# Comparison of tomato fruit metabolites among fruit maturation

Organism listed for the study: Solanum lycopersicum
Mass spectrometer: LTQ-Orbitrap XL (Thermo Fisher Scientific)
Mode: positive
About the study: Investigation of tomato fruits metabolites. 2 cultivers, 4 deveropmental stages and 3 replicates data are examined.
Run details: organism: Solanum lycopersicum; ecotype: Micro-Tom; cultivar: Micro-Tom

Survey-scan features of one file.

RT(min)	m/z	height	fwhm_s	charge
19.91	1268.591	1.2e5	11	1
19.91	857.345	9.2e4	16	1
19.91	712.281	9.2e4	13	1
19.91	466.228	5.4e4	13	-
19.94	325.092	1.6e5	13	1
19.94	524.176	1.4e5	11	1
19.94	740.352	9.3e4	11	2
19.94	645.181	4.4e4	11	-
19.96	340.152	1.6e5	11	2
19.96	734.352	1.3e5	13	2
19.96	700.271	7.8e4	17	1
19.96	448.138	6.8e4	11	2
19.96	440.152	6.8e4	11	-
19.96	994.522	5.5e4	15	1
19.96	885.315	4.5e4	9	1
19.96	863.333	4.0e4	11	-
19.99	433.113	1.6e5	13	1
19.99	658.318	1.2e5	9	2
19.99	567.171	5.3e4	24	1
19.99	271.060	3.9e4	13	-
20.02	581.186	1.6e5	11	1
20.05	695.292	2.0e5	11	1
20.05	556.286	9.4e4	11	2
20.05	677.282	8.6e4	13	1
20.05	404.191	5.4e4	11	-
20.05	225.112	3.9e4	20	-
20.09	1102.699	1.0e5	177	1
20.09	147.031	8.1e4	103	-
20.12	1020.298	7.9e4	10	1
20.12	624.374	6.3e4	12	-
20.12	614.310	4.9e4	13	2
20.12	754.437	4.0e4	15	-
20.12	350.217	3.8e4	20	-
20.15	1003.272	5.1e4	22	1
20.18	1118.723	1.5e5	173	1
20.18	474.233	7.6e4	11	-
20.18	670.416	7.2e4	18	1
20.18	733.344	5.2e4	9	-
20.22	832.469	3.4e5	18	1
20.22	296.270	1.3e5	19	-
20.22	368.192	6.6e4	13	-
20.22	578.791	3.8e4	9	-
20.24	743.289	2.4e5	12	2
20.24	738.815	2.1e5	10	2
20.24	496.198	2.0e5	10	3
20.24	716.833	1.6e5	10	2
20.24	758.810	1.4e5	10	2
20.24	751.814	1.3e5	8	2
20.24	727.824	1.2e5	10	2
20.24	282.218	9.1e4	8	-
20.24	728.813	7.5e4	10	2
20.24	485.547	7.2e4	7	3
20.24	766.796	7.1e4	10	2
20.24	725.867	5.8e4	5	-
20.24	725.317	5.0e4	8	2
20.24	750.821	4.7e4	8	2
20.24	309.987	4.0e4	7	-
20.24	303.086	3.8e4	10	-
20.27	108.502	3.3e5	10	-
20.27	635.807	2.6e5	10	2
20.27	490.873	2.1e5	10	3
20.27	513.197	1.8e5	13	1
20.27	108.613	1.6e5	10	-
20.27	1433.161	1.6e5	6	1
20.27	955.776	1.1e5	6	-
20.27	748.818	6.2e4	8	2
20.27	834.407	4.6e4	170	-
20.27	732.365	4.4e4	11	-
20.27	735.811	4.2e4	13	2
20.29	163.060	3.7e5	10	-
20.29	1350.626	2.7e5	8	2
20.29	907.100	6.9e4	7	3
20.29	900.752	6.6e4	8	3
20.29	922.076	5.0e4	7	3
20.29	1020.970	3.9e4	12	2
20.32	141.067	6.4e4	8	-
20.32	1182.351	5.5e4	11	-
20.32	1165.324	4.2e4	10	-
20.32	643.290	4.2e4	11	2
20.35	553.773	2.6e5	13	2
20.35	661.255	2.4e5	13	2
20.35	634.799	2.2e5	11	2
20.35	441.508	2.1e5	10	3
20.35	436.184	1.9e5	10	3
20.35	974.496	1.7e5	10	1
20.35	259.081	1.5e5	16	-
20.35	487.751	1.2e5	10	2
20.35	645.790	1.2e5	11	2
20.35	140.955	1.2e5	10	-
20.35	1106.538	1.1e5	11	1
20.35	676.775	1.1e5	10	-
20.35	568.778	9.6e4	10	2
20.35	852.411	8.7e4	8	3
20.35	669.781	7.7e4	13	2
20.35	1286.606	7.0e4	13	1
20.35	562.778	6.6e4	10	-
20.35	1277.596	5.9e4	6	2
20.35	841.219	5.7e4	14	1
20.38	656.781	2.0e5	13	2
20.38	668.400	1.4e5	11	1
